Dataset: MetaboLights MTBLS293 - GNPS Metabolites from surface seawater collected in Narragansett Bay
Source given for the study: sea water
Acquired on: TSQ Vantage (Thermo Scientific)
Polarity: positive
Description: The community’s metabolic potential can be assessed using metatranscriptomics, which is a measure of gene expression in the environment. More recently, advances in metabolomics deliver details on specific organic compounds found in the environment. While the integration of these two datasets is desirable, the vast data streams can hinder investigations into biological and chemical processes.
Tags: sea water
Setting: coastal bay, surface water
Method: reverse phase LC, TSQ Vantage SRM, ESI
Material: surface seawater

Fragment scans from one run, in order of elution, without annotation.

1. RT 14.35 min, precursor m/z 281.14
LARGE, >30%: 263.078. MEDIUM, 10-30%: 199.083,227.056,244.997. SMALL, <10%: 94.866,171.109,181.023,185.094,189.148,195.053,197.161,208.960,217.087,235.146.

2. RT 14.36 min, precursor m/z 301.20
LARGE, >30%: 283.228. MEDIUM, 10-30%: 173.087,199.181,247.159,255.136,260.081,265.141. SMALL, <10%: 108.901,128.167,131.042,134.976,145.096,162.958,187.028,194.249,197.008,200.869,211.109,219.263,225.220,227.105,232.965,238.085,239.196,242.006,245.205,245.972,247.963,266.250,268.785,280.306,281.989,291.321.

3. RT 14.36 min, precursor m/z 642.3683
LARGE, >30%: 608.276,626.103. MEDIUM, 10-30%: 215.089. SMALL, <10%: 216.123,348.361,388.154,392.027,449.782,520.055,525.319,541.180,564.309,582.828,589.640,590.930,595.776,599.315,607.299,624.462,625.313,634.105.

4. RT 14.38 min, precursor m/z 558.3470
LARGE, >30%: 215.088,523.220,524.211,541.148,542.124. MEDIUM, 10-30%: 435.174. SMALL, <10%: 216.178,259.225,303.159,347.230,348.137,391.133,392.289,436.116,479.270,480.243.

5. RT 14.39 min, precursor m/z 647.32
LARGE, >30%: 459.301,477.308. MEDIUM, 10-30%: 433.029,629.550. SMALL, <10%: 261.324,345.000,395.158,395.930,403.400,415.169,429.028,448.530,458.500,476.723,478.489,498.834,543.278,546.807,560.415,579.010,586.725,593.084,601.012,603.653,612.042,623.692,633.242.

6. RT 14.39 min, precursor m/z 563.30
LARGE, >30%: 375.237,563.301. SMALL, <10%: 217.125,230.089,331.274,376.289,393.194,394.298,475.097,496.758,517.459,519.548,525.443,526.733,527.337,531.863,544.214,545.095,545.816,554.385.

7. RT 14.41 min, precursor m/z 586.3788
LARGE, >30%: 215.076,523.150. MEDIUM, 10-30%: 303.247,347.299,391.292,435.191,479.282,541.239. SMALL, <10%: 259.285,389.197,550.520,567.886,568.843,577.457.

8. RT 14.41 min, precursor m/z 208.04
LARGE, >30%: 166.831,171.034,184.800,190.034,199.102. MEDIUM, 10-30%: 148.998,161.984,180.023,184.062,186.982,191.182,195.896. SMALL, <10%: 112.995,123.042,123.994,125.891,135.153,146.130,148.002,164.009,175.194,177.890,189.016.

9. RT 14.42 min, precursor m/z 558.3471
LARGE, >30%: 524.219,525.200,542.158,543.211. MEDIUM, 10-30%: 215.154. SMALL, <10%: 216.152,347.398,348.145,392.290,436.180,437.250,480.318,523.317,541.334.

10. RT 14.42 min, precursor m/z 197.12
LARGE, >30%: 135.044,179.032. MEDIUM, 10-30%: 160.960. SMALL, <10%: 107.015,133.001,169.046,176.079.

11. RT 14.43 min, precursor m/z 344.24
LARGE, >30%: 251.124,273.188,291.068,309.027. MEDIUM, 10-30%: 211.089,215.161,233.253,237.241,255.131,308.153,326.163,326.971. SMALL, <10%: 121.157,122.996,145.089,149.093,159.167,165.165,172.069,172.954,175.156,192.933,197.238,219.146,227.133,244.202,256.142,260.247,275.232,281.223,284.247,299.200,301.295,312.229,325.288,334.770.

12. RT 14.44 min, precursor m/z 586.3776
LARGE, >30%: 215.182,523.288,524.202,541.202. MEDIUM, 10-30%: 216.191,303.163,347.177,348.413,392.283,436.216,479.067,542.075,542.596,569.115. SMALL, <10%: 225.146,251.059,304.327,327.073,365.288,421.158,435.329,438.947,460.276,480.332,483.410,493.744,513.082,531.400,540.697,561.241,568.559.

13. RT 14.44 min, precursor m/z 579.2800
LARGE, >30%: 359.094,408.989,524.961,532.854,542.903,543.649,561.198. MEDIUM, 10-30%: 277.079,344.687,365.288,377.451,439.197,459.180,515.012,526.327,532.214,533.950,542.398. SMALL, <10%: 290.292,343.250,391.215,392.044,441.667,498.833,535.124.

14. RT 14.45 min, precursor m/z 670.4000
LARGE, >30%: 607.281,625.059. MEDIUM, 10-30%: 215.139,303.342,431.259,475.429,563.409,635.455. SMALL, <10%: 257.083,259.108,299.117,321.280,347.241,362.984,388.066,413.116,489.363,501.284,509.073,509.587,519.339,524.288,551.720,577.311,589.314,612.528,638.200,648.416,652.199,653.253.

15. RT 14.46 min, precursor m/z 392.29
LARGE, >30%: 148.906,150.020,279.915. MEDIUM, 10-30%: 166.952,261.305,279.005,374.254. SMALL, <10%: 168.035,178.990,226.226,247.837,262.034,271.085,275.241,329.264,336.079,345.831,346.835,356.105,360.252,361.150,364.716,374.984,383.131.

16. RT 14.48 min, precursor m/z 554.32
LARGE, >30%: 519.340,537.176. MEDIUM, 10-30%: 536.194. SMALL, <10%: 215.082,309.181,343.063,367.794,490.961,500.474,504.553,508.317,510.750.

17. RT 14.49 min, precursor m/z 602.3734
LARGE, >30%: 567.134,585.146. MEDIUM, 10-30%: 215.149,435.281,479.241. SMALL, <10%: 259.204,303.167,347.354,391.138,522.976,523.528,584.177,593.099.

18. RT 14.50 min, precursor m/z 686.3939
LARGE, >30%: 651.230,669.176. MEDIUM, 10-30%: 215.156. SMALL, <10%: 259.307,303.235,347.293,413.218,475.045,518.983,563.123,607.386,615.471,651.769,658.851,668.069.

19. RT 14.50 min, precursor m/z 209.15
LARGE, >30%: 108.956,191.090. MEDIUM, 10-30%: 135.041,152.936. SMALL, <10%: 123.071,127.112,148.899,162.957,165.049,167.018,167.973,173.125,181.179.

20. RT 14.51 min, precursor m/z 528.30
LARGE, >30%: 215.084,435.197,465.068. MEDIUM, 10-30%: 341.297,509.917,510.770,511.382. SMALL, <10%: 259.279,303.083,330.945,347.058,351.103,389.176,410.491,418.956,449.040,492.430,493.364,518.418.

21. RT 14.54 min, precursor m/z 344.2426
LARGE, >30%: 274.180,292.015,309.922. MEDIUM, 10-30%: 211.933,309.115,327.166. SMALL, <10%: 147.112,165.015,166.968,170.983,171.954,174.914,176.223,183.004,189.138,201.017,210.803,227.041,234.256,238.142,251.069,252.090,256.212,263.016,264.142,273.154,281.112,287.324,291.255,295.190,313.265.

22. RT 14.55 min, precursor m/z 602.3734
LARGE, >30%: 567.227,568.172,585.102,586.113. MEDIUM, 10-30%: 215.124. SMALL, <10%: 216.100,259.147,303.165,304.173,347.234,348.267,391.254,392.249,435.167,436.266,479.252,480.178,523.318,524.276.

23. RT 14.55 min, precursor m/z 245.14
LARGE, >30%: 110.926,169.006,186.994,227.057. MEDIUM, 10-30%: 128.949. SMALL, <10%: 83.012,100.911,123.041,124.961,200.027,245.144.

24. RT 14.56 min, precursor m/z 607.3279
LARGE, >30%: 419.227. MEDIUM, 10-30%: 420.174,437.233. SMALL, <10%: 375.334,519.281,520.126,541.165,545.190,563.280,571.350,588.986,589.535.

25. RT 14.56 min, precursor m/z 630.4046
LARGE, >30%: 215.005,567.306. MEDIUM, 10-30%: 259.169,303.235,347.203,391.119,435.343,479.167,523.271,585.290,612.175. SMALL, <10%: 265.210,276.855,566.150,584.774,586.003.

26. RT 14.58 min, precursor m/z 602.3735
LARGE, >30%: 568.227,569.314,586.204,587.264. MEDIUM, 10-30%: 215.141,216.020. SMALL, <10%: 259.077,303.271,304.145,347.318,348.210,349.176,391.227,392.267,393.228,435.377,436.154,437.329,479.395,480.222,481.092,524.201,525.143,557.878,562.838,567.446,585.696.

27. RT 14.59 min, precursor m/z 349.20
LARGE, >30%: 279.078,331.148. MEDIUM, 10-30%: 233.057,313.164. SMALL, <10%: 166.939,176.969,193.027,207.001,229.188,251.225,261.134,273.163,277.273,285.316,291.143,295.238,299.059,303.185,305.070,328.217,332.301,340.305.

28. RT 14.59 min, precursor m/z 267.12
LARGE, >30%: 249.124. MEDIUM, 10-30%: 221.169,231.144. SMALL, <10%: 109.089,121.113,136.869,147.185,157.005,161.174,163.185,165.081,175.069,179.093,185.003,193.221,202.144,207.204,209.028,210.986,213.131,225.157,225.923,227.073,234.021,238.113,258.290.

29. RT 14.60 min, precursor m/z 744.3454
LARGE, >30%: 700.637,709.071. MEDIUM, 10-30%: 391.340,482.315,588.917,608.623,691.313,726.418,727.492. SMALL, <10%: 513.125,595.083,608.046,627.958.

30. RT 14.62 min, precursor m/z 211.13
LARGE, >30%: 175.038,193.058. MEDIUM, 10-30%: 120.949. SMALL, <10%: 125.155,133.054,137.054,146.942,149.079,150.989,154.127,156.984,164.971,167.051,168.994,178.967,183.139,198.899.
